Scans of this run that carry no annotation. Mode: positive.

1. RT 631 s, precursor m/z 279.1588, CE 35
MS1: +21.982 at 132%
204.863 100
149.067 40
166.924 23
233.127 19
238.166 13
261.772 12
221.246 11
237.095 11
217.008 7
215.228 6
161.176 5

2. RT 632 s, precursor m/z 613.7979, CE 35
339.048 100
309.075 95
267.279 91
595.904 80
596.836 45
455.162 28

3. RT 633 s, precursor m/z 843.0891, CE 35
740.790 100
775.321 87

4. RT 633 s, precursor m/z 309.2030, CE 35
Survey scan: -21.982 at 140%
263.315 100
195.077 79
249.204 72
290.963 36
221.210 35
175.207 28
251.265 22

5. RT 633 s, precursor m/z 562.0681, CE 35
515.388 100
481.027 48
525.544 31
254.957 25
533.494 24
470.082 24

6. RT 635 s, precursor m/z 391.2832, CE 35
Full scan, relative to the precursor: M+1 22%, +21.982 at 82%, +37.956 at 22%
280.019 100
149.027 43
375.056 23
149.916 22
346.211 17
332.927 8
167.888 6
231.972 5
261.253 4
374.013 3
259.171 3
261.908 2

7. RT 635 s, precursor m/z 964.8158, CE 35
549.708 100

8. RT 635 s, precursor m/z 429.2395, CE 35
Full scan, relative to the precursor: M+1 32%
411.282 100
393.373 92
373.414 35
253.205 34
368.092 25
149.193 22
189.122 22
411.890 18
154.969 17
401.445 16
382.741 16
319.288 13
404.171 9

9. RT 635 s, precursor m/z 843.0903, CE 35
813.118 100

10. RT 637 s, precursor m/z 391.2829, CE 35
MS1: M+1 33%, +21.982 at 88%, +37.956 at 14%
148.978 100
167.043 29
280.000 24
149.971 24
167.897 21
261.887 21
278.877 13
374.441 9
324.802 4

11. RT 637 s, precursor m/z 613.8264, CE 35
415.101 100
533.884 45
567.924 38

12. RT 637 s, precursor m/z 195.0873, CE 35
137.963 100
133.044 13
177.120 12
153.869 9
150.982 5
88.890 5
139.047 4
107.015 2
107.891 2
180.082 2
134.999 1

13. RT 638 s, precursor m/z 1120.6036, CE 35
890.523 100
990.142 100
778.180 91
462.410 46

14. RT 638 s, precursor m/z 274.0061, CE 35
256.112 100
233.176 86
104.922 32
232.147 23

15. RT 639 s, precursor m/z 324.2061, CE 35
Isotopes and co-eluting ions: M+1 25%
268.172 100
212.199 3

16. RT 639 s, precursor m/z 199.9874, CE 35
158.842 100
176.762 1

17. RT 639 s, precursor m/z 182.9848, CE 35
141.848 100
165.069 2

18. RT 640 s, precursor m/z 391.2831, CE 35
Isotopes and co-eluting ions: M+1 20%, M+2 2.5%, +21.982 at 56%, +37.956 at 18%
149.095 100
167.126 54
150.172 32
262.096 32
279.928 28
326.902 22
167.890 19
374.204 12
317.322 9
279.030 8
345.973 8

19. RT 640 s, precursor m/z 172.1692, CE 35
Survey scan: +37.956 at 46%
130.832 100
154.115 9
155.051 5
144.004 2

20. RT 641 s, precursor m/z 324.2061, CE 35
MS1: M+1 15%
268.137 100
211.967 3

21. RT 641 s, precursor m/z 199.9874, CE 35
158.815 100
182.074 2
176.700 1

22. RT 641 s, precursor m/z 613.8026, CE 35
415.419 100
451.060 75
596.017 43
473.539 30
356.107 23
428.979 22
371.266 21
593.523 19

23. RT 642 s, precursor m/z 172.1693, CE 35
154.060 100
125.906 62
113.043 22
109.904 9
136.046 4

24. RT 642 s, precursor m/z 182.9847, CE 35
141.883 100
159.751 2

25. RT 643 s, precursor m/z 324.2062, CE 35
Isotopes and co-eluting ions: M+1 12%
268.168 100
212.117 3

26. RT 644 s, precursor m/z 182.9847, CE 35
141.896 100

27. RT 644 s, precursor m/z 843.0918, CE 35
327.080 100
635.333 85
453.436 39
576.326 27

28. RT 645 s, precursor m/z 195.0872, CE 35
137.952 100
132.984 11
151.173 11
89.084 7
177.173 7
153.902 5
167.156 5
149.028 3
139.013 2
109.982 2
84.906 1
163.056 1
112.999 1
107.048 1

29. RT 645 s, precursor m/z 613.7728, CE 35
567.515 100
421.126 96
599.192 48
455.089 40
596.062 25

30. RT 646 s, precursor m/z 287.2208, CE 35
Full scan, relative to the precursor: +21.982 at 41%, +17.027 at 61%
224.981 100
199.219 97
226.869 91
269.085 82
245.803 73
241.028 51
275.030 51
147.172 50
190.826 49
258.168 44
214.191 34
187.225 34
222.793 27
269.880 26
231.011 16
259.137 14
241.751 13
155.133 13

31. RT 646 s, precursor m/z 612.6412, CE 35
565.912 100
595.112 97
598.270 96
567.042 51
357.031 47
594.182 41
534.327 24

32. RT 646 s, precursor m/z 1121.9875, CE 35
990.214 100
878.179 84
678.213 52
889.924 39
879.878 38
970.160 30
666.035 29
879.171 28
778.596 23
839.231 23
450.254 23
766.995 17
790.126 13
870.472 11
567.424 10

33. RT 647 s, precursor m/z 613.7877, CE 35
609.511 100
595.687 71
243.038 35

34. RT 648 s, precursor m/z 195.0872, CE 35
138.026 100
176.937 22
153.971 14
132.978 12
151.136 10
138.936 6
151.962 5
149.062 4
163.004 2
167.116 2
111.007 1
177.851 1

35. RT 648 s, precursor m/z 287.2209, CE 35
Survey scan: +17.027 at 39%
269.081 100
222.816 42
199.148 39
244.131 20
239.019 17
100.025 16
242.964 15
213.257 13
185.023 8
246.259 7
181.033 6
143.122 5

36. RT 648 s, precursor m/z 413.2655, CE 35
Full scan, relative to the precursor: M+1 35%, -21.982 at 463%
301.181 100
371.705 47
279.301 37
165.094 34
307.827 31
394.337 30
187.133 25
243.259 22
315.331 18
188.840 17
157.912 15
366.899 13
325.210 12
284.003 11
302.353 11
401.697 9

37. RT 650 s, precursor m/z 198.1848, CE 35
96.857 100
120.985 58
157.033 49
82.954 41
180.083 39
78.954 26
107.059 24
110.955 21
99.897 20
80.999 19
66.896 18
127.975 17
138.017 15
68.885 12
127.063 12
93.000 11
109.010 11
139.006 8

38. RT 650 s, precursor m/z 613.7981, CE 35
455.130 100
595.964 99
595.093 42

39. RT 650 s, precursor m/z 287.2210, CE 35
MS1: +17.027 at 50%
269.166 100
245.959 26
188.878 17
193.008 13
213.141 12
217.829 12
215.134 10
195.842 9
270.064 8
177.168 7
244.849 7
179.173 6
156.082 6
175.127 5

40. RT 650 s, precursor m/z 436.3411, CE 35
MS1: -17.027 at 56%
390.985 100
417.881 22
166.953 9
188.937 7
395.909 5

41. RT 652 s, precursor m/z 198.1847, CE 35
156.972 100
100.000 41
82.994 34
181.199 33
122.926 28
163.127 27
114.048 26
121.068 26
80.948 17
180.033 17
96.938 15
138.980 14
86.104 13
123.884 12
161.946 11
72.053 8
110.126 5
111.104 5

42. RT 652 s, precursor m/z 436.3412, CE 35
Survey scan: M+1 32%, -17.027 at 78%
391.074 100
395.692 16
359.352 5
375.970 5
195.882 4
377.953 3
352.927 3
374.695 2
319.285 2
203.234 2
427.451 2
298.358 1
205.008 1

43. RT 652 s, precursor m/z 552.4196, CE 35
535.591 100
404.851 88
517.054 39
383.295 38

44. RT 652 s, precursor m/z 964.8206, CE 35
947.531 100
409.626 21

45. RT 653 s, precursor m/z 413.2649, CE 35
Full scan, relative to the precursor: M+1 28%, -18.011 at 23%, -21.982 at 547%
395.450 100
301.223 35
213.016 15
177.187 10
371.980 9
366.813 8
350.381 8
261.213 8
377.739 7
354.417 7
374.721 7
286.319 6
383.103 6
356.924 5
189.103 5
251.233 5
244.198 4
258.196 4

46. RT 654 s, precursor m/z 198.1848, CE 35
157.006 100
82.909 46
96.926 41
180.036 32
121.154 26
124.858 25
106.956 22
155.967 19
72.048 17
163.109 16
99.953 16
110.988 15
139.147 13
93.091 11
152.897 9
78.886 9
94.996 9
141.896 9

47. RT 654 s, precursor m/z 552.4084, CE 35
436.639 100
535.138 94
457.300 82

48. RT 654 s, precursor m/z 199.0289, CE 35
157.892 100
181.001 33
95.028 23
96.948 19
82.875 15
106.963 14
163.059 11
92.989 8
171.135 7
81.019 7
120.988 7
127.914 7
110.957 6
125.084 4
142.116 4
109.107 4
155.078 4
114.108 4

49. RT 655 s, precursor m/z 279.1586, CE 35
204.910 100
221.107 24
166.943 22
148.883 19
251.194 18
201.039 16
234.885 12
232.859 7
243.117 5
125.161 3
202.769 3
238.189 1

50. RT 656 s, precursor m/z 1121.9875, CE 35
890.187 100
989.978 66
678.310 20
646.168 15
877.754 14
970.066 14
878.396 13
658.128 11
1043.057 8
766.017 8
621.505 8
778.241 6
991.095 5
879.206 4
779.375 4
653.868 4

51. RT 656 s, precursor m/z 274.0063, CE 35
256.176 100
245.920 51
233.154 36
217.065 30
264.933 20
251.180 15
227.942 15
144.969 14
178.053 10
185.000 7

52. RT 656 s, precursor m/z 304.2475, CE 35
262.892 100
280.867 41
286.800 22
263.931 18
285.896 17
225.938 6
273.257 6
276.816 5
219.026 5
258.747 4
258.042 4
226.911 3
245.993 2
199.055 1
255.887 1

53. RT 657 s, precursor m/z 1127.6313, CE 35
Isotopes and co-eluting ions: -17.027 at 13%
525.549 100

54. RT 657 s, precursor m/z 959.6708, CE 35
893.743 100

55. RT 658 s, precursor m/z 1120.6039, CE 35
583.070 100
1100.132 89
955.224 71
1110.464 24

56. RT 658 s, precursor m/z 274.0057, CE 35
232.199 100
204.517 40

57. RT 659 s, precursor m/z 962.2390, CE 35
672.811 100
688.070 46

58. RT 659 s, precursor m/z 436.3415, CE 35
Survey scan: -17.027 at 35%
390.998 100
391.883 16
418.814 9
149.040 5
416.172 4
418.098 4
394.854 3
408.373 3
409.124 3
279.078 3
412.972 2
417.459 2
395.667 2
231.053 2
193.112 2
396.911 1
366.363 1

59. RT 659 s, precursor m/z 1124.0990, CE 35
969.344 100
520.596 71

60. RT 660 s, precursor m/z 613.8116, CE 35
535.518 100
357.141 54
551.054 52
560.728 48
201.089 44
560.119 41
595.277 40
545.119 20
455.405 15

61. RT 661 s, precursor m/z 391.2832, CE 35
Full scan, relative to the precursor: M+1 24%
149.054 100
166.803 70
280.060 52
279.071 48
150.014 41
346.116 39
261.780 25
168.070 22
201.111 13
189.880 11
364.158 10
376.900 9
374.432 9
368.779 8
302.322 6
219.090 5

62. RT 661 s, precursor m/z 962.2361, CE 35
586.683 100

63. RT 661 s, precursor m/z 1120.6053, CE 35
990.093 100
766.139 100
877.999 80
580.560 29
921.047 24

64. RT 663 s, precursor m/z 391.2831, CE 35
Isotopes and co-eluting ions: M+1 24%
148.989 100
280.123 50
261.712 41
279.143 37
149.963 36
166.980 24
351.114 21
349.157 7
373.979 6
167.875 5
364.224 3
271.226 2
376.966 2
366.822 2
375.257 2
362.885 2

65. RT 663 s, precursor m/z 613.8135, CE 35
573.044 100
455.271 85
415.290 40
556.248 39
315.168 38
595.787 36
506.921 34
356.275 34
421.376 28
314.275 20

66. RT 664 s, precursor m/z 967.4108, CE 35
930.548 100

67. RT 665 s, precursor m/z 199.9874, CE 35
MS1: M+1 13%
158.830 100
182.008 2

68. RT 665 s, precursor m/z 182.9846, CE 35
141.860 100
159.499 1

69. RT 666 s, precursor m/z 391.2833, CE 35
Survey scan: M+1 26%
280.018 100
148.944 99
279.131 45
150.062 41
261.882 30
120.978 24
318.033 18
167.880 7

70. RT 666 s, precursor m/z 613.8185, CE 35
596.437 100
605.660 91
397.265 18
409.336 13
371.055 8

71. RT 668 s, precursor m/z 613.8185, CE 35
405.002 100
585.741 64
385.384 19
178.071 14
596.849 13

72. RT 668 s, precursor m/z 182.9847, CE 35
141.859 100
165.038 1

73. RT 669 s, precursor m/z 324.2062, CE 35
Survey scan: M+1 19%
268.238 100
212.055 3
308.408 2

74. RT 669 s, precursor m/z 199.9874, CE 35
158.845 100
182.005 2

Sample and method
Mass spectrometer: LTQ-FT (Thermo Fisher Scientific)
Sample: blank injection
Project: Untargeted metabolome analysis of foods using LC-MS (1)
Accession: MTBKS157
